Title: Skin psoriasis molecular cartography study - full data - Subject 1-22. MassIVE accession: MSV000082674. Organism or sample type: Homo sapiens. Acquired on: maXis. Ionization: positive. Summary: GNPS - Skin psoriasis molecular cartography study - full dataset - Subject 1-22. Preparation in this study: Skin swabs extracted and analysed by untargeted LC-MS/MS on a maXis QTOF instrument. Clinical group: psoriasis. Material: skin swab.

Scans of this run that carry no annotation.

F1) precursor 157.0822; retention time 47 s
(95.0840,65)
(97.0291,42)
(106.9882,90)
(116.9742,129)
(132.9685,73)
(157.0846,999)

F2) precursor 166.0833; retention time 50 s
(84.9603,49)
(103.0520,102)
(107.0489,73)
(120.0815,930)
(121.0810,104)
(124.0884,73)
(149.0601,117)
(163.0078,39)
(166.0852,999)

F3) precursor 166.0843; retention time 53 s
(120.0803,999)
(121.0821,56)
(166.0857,972)

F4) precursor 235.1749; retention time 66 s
(86.0980,999)
(125.0357,305)
(127.0398,176)
(168.9691,333)
(181.0820,245)
(191.2412,74)
(193.0437,254)
(195.0630,185)
(196.0741,347)
(207.0365,199)
(210.9547,171)
(217.0986,375)
(219.1264,92)

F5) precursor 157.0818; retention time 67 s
(97.0603,33)
(116.9838,177)
(124.9983,103)
(138.0989,93)
(153.0555,113)
(157.0850,999)

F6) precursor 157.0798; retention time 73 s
(124.9978,89)
(132.9785,100)
(133.4456,38)
(150.3029,21)
(157.0825,999)

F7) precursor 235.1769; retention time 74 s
(86.0959,194)
(87.0982,47)
(191.0688,29)
(207.0553,35)
(212.9477,49)
(214.9294,25)
(217.1015,51)
(235.1796,999)

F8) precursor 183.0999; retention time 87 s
(97.9686,214)
(125.0292,164)
(131.9710,174)
(155.0480,86)
(159.9665,891)
(161.9746,144)
(165.0854,222)
(167.0716,66)
(183.0959,999)

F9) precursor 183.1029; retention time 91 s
(99.0039,456)
(131.9749,401)
(132.9753,370)
(158.9715,472)
(159.9682,999)
(160.9705,87)
(161.9449,425)
(177.9794,511)
(178.9951,519)

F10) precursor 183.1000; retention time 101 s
(97.9688,101)
(131.9764,67)
(136.1150,56)
(139.1083,48)
(154.0087,67)
(159.9705,140)
(160.9692,63)
(164.0295,39)
(165.0895,71)
(167.1039,66)
(169.0308,48)
(177.9841,67)
(183.0980,999)

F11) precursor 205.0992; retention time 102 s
(144.0826,59)
(146.0575,82)
(159.0930,71)
(163.9387,53)
(187.0848,49)
(188.0712,999)
(189.0700,72)

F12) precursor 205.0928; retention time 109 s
(113.0565,41)
(146.0556,156)
(169.0851,57)
(188.0699,999)
(205.0929,321)

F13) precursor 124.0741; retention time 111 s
(96.0480,402)
(124.0755,999)

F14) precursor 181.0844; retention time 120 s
(98.9597,102)
(99.0425,79)
(123.0713,78)
(152.0273,35)
(157.9717,123)
(159.9669,87)
(177.9771,44)
(181.0823,999)

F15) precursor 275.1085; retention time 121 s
(148.9933,149)
(149.0109,99)
(159.0930,145)
(160.0993,95)
(173.1189,140)
(204.0574,168)
(205.0953,140)
(210.9557,88)
(212.9772,125)
(231.0930,149)
(238.1319,106)
(250.9310,71)
(259.1541,127)
(261.0751,117)
(275.1063,999)

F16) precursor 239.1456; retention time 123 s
(85.0637,277)
(95.0914,297)
(102.0421,50)
(133.0866,702)
(151.0896,215)
(163.0759,149)
(195.1180,132)
(223.1021,260)
(233.9824,206)
(235.0463,165)
(239.1440,999)

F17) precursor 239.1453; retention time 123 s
(84.0840,439)
(133.0844,999)
(163.0715,409)
(181.0930,340)
(195.1369,113)
(219.0141,394)

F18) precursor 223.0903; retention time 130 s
(181.0515,118)
(206.1035,118)
(223.0896,999)

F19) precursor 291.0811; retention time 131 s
(119.0466,115)
(123.0433,999)
(125.0520,272)
(139.0383,856)
(139.0728,98)
(141.0450,154)
(161.0609,150)
(165.0517,402)
(165.0845,196)
(166.0564,251)
(169.0496,133)
(179.0726,203)
(181.0518,154)
(207.0594,175)
(226.1354,105)
(234.8732,168)
(239.0829,59)
(289.0835,73)
(291.0825,629)

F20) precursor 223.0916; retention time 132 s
(137.9496,19)
(163.9355,26)
(180.1082,47)
(182.9874,34)
(183.0407,60)
(186.0765,54)
(205.0215,83)
(205.1869,36)
(207.0954,38)
(223.0929,999)

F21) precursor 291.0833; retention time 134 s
(123.0456,400)
(127.0429,87)
(138.8206,109)
(139.0381,999)
(139.1198,76)
(147.0459,159)
(151.0436,89)
(161.0553,66)
(162.0564,86)
(163.0387,124)
(165.0560,238)
(165.8675,56)
(166.0606,91)
(169.0463,74)
(190.0587,69)
(196.0890,71)
(202.1168,102)
(207.0625,282)
(208.0641,92)
(223.0976,178)
(269.2224,53)
(273.0795,124)
(289.1365,89)
(289.1893,74)
(291.0849,925)

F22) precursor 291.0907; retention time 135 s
(99.0431,210)
(123.0430,299)
(139.0442,910)
(147.0509,222)
(151.0430,160)
(161.0555,145)
(165.0565,999)
(166.0559,252)
(177.0505,142)
(181.0488,148)
(189.0564,344)
(204.0758,148)
(207.0638,587)
(208.0678,139)
(240.0412,148)
(249.0861,202)
(253.1498,142)
(273.0743,447)
(281.0361,213)

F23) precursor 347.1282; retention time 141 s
(134.0911,55)
(153.0533,232)
(163.0594,67)
(164.0384,57)
(183.0606,54)
(185.0814,999)
(186.0819,87)
(187.0684,40)
(205.0901,88)
(267.0984,51)
(306.2470,48)
(312.1016,56)
(327.0787,67)
(328.2182,80)

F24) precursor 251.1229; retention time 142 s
(117.0921,52)
(125.0575,42)
(134.0348,31)
(134.9171,34)
(140.9824,28)
(149.0846,54)
(155.0660,53)
(198.9595,24)
(205.0806,21)
(210.9006,45)
(215.1306,45)
(218.9475,19)
(245.9554,35)
(251.1261,999)

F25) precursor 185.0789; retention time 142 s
(105.9312,124)
(111.0426,86)
(116.0033,97)
(125.0573,95)
(151.0396,61)
(152.0435,139)
(153.0543,368)
(163.9355,137)
(167.0663,120)
(170.0634,120)
(185.0797,999)

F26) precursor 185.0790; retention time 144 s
(101.9542,42)
(125.0625,193)
(138.8897,44)
(143.9930,39)
(153.0540,210)
(154.0612,104)
(163.1091,38)
(163.9591,35)
(169.0834,43)
(170.0563,35)
(172.0600,15)
(185.0800,999)

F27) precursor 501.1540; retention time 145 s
(165.0172,113)
(217.0368,56)
(246.1242,78)
(255.0523,64)
(283.1448,111)
(303.1208,160)
(318.0904,60)
(325.9801,56)
(329.0622,75)
(414.9880,56)
(451.2932,61)
(468.1492,25)
(471.1223,44)
(485.1350,50)
(486.0875,72)
(501.1533,999)

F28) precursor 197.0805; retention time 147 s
(113.9638,76)
(115.9101,19)
(125.0557,162)
(133.0247,117)
(139.0439,35)
(151.0380,420)
(173.0813,115)
(174.9762,111)
(179.0724,408)
(182.0575,131)
(192.9792,122)
(197.0776,999)

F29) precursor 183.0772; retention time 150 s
(100.0443,61)
(113.9643,179)
(116.9744,236)
(125.0322,232)
(131.9743,179)
(155.1055,167)
(159.9717,999)
(165.1157,204)
(183.0743,269)

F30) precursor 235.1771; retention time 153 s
(86.0960,131)
(207.1436,48)
(223.0433,29)
(228.9558,57)
(235.1787,999)
